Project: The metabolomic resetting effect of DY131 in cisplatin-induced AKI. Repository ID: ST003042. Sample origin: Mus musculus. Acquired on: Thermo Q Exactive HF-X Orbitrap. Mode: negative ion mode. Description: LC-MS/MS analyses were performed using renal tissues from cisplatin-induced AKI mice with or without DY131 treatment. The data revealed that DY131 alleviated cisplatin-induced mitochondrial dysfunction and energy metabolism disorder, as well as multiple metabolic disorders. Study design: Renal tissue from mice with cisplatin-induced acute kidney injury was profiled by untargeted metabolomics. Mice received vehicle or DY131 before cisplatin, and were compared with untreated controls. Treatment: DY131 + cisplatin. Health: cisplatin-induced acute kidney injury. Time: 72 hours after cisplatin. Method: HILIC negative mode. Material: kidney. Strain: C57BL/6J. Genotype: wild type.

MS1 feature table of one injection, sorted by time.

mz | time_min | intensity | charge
126.030 | 3.31 | 6.3e4 | -
204.033 | 3.31 | 6.0e4 | -
276.072 | 3.33 | 2.7e5 | -
256.013 | 3.33 | 2.6e5 | -
131.034 | 3.33 | 2.4e5 | -
177.039 | 3.33 | 2.0e5 | -
798.575 | 3.33 | 1.7e5 | 1
179.037 | 3.33 | 1.1e5 | -
303.232 | 3.33 | 9.9e4 | -
237.061 | 3.33 | 9.6e4 | -
75.008 | 3.33 | 8.7e4 | -
764.557 | 3.33 | 8.5e4 | -
122.023 | 3.33 | 7.8e4 | -
144.029 | 3.33 | 6.5e4 | -
290.051 | 3.33 | 4.9e4 | -
85.028 | 3.34 | 1.8e5 | -
102.018 | 3.34 | 1.4e5 | -
174.991 | 3.34 | 1.1e5 | -
159.029 | 3.34 | 1.0e5 | -
116.034 | 3.34 | 9.2e4 | -
297.152 | 3.34 | 8.7e4 | -
191.012 | 3.34 | 8.3e4 | -
166.993 | 3.34 | 6.6e4 | -
164.996 | 3.34 | 6.2e4 | -
289.067 | 3.34 | 5.9e4 | -
73.028 | 3.34 | 4.6e4 | -
281.248 | 3.36 | 2.2e5 | -
356.219 | 3.36 | 2.1e5 | -
240.124 | 3.36 | 1.1e5 | -
315.174 | 3.37 | 1.5e5 | -
847.640 | 3.37 | 8.1e4 | -
910.700 | 3.37 | 7.1e4 | -
109.051 | 3.39 | 2.5e5 | -
843.658 | 3.39 | 2.2e5 | 1
845.629 | 3.39 | 1.1e5 | -
969.712 | 3.40 | 1.9e5 | -
209.031 | 3.40 | 1.7e5 | -
967.695 | 3.40 | 1.6e5 | -
242.139 | 3.40 | 1.5e5 | -
191.019 | 3.40 | 1.1e5 | -
239.039 | 3.40 | 1.1e5 | -
254.015 | 3.40 | 7.5e4 | -
80.964 | 3.40 | 5.3e4 | -
337.063 | 3.42 | 2.5e5 | -
200.092 | 3.42 | 1.9e5 | -
278.050 | 3.42 | 1.5e5 | -
261.084 | 3.42 | 1.3e5 | -
84.008 | 3.42 | 9.8e4 | -
125.899 | 3.42 | 4.6e4 | -
114.935 | 3.43 | 2.4e5 | -
164.057 | 3.45 | 2.2e5 | -
857.588 | 3.45 | 1.7e5 | 1
326.198 | 3.45 | 4.0e4 | -
187.097 | 3.46 | 4.1e4 | -
892.616 | 3.48 | 1.7e5 | -
374.175 | 3.48 | 1.7e5 | -
798.575 | 3.48 | 1.6e5 | -
805.604 | 3.48 | 1.4e5 | -
137.034 | 3.48 | 9.6e4 | -
125.034 | 3.48 | 6.4e4 | -
685.530 | 3.49 | 2.4e5 | 1
197.092 | 3.49 | 1.5e5 | -
803.591 | 3.49 | 1.0e5 | 1
112.050 | 3.51 | 2.5e5 | -
228.124 | 3.51 | 1.1e5 | -
256.013 | 3.51 | 9.8e4 | -
181.050 | 3.52 | 2.4e5 | -
552.308 | 3.54 | 1.5e5 | 1
160.039 | 3.54 | 6.5e4 | -
240.036 | 3.54 | 4.4e4 | -
528.309 | 3.55 | 1.1e5 | -
867.541 | 3.57 | 2.4e5 | -
199.037 | 3.57 | 1.6e5 | -
262.093 | 3.57 | 8.2e4 | -
461.249 | 3.57 | 5.2e4 | -
105.018 | 3.57 | 4.6e4 | -
581.364 | 3.58 | 1.6e5 | -
538.351 | 3.58 | 1.6e5 | -
128.034 | 3.58 | 1.3e5 | -
506.324 | 3.58 | 1.2e5 | -
114.001 | 3.58 | 9.9e4 | -
143.107 | 3.58 | 9.7e4 | -
273.007 | 3.58 | 9.0e4 | -
236.105 | 3.58 | 3.9e4 | -
188.092 | 3.60 | 2.4e5 | -
469.099 | 3.60 | 2.0e5 | -
844.541 | 3.60 | 1.9e5 | -
116.034 | 3.60 | 8.4e4 | -
854.496 | 3.60 | 8.0e4 | -
254.139 | 3.60 | 6.7e4 | -
110.024 | 3.60 | 6.4e4 | -
253.217 | 3.60 | 4.9e4 | -
267.992 | 3.61 | 1.3e5 | -
855.502 | 3.61 | 1.3e5 | -
82.953 | 3.61 | 3.0e4 | -
325.089 | 3.63 | 8.7e4 | -
303.233 | 3.63 | 7.4e4 | -
244.082 | 3.63 | 6.2e4 | -
146.024 | 3.63 | 6.0e4 | -
225.168 | 3.63 | 5.4e4 | -
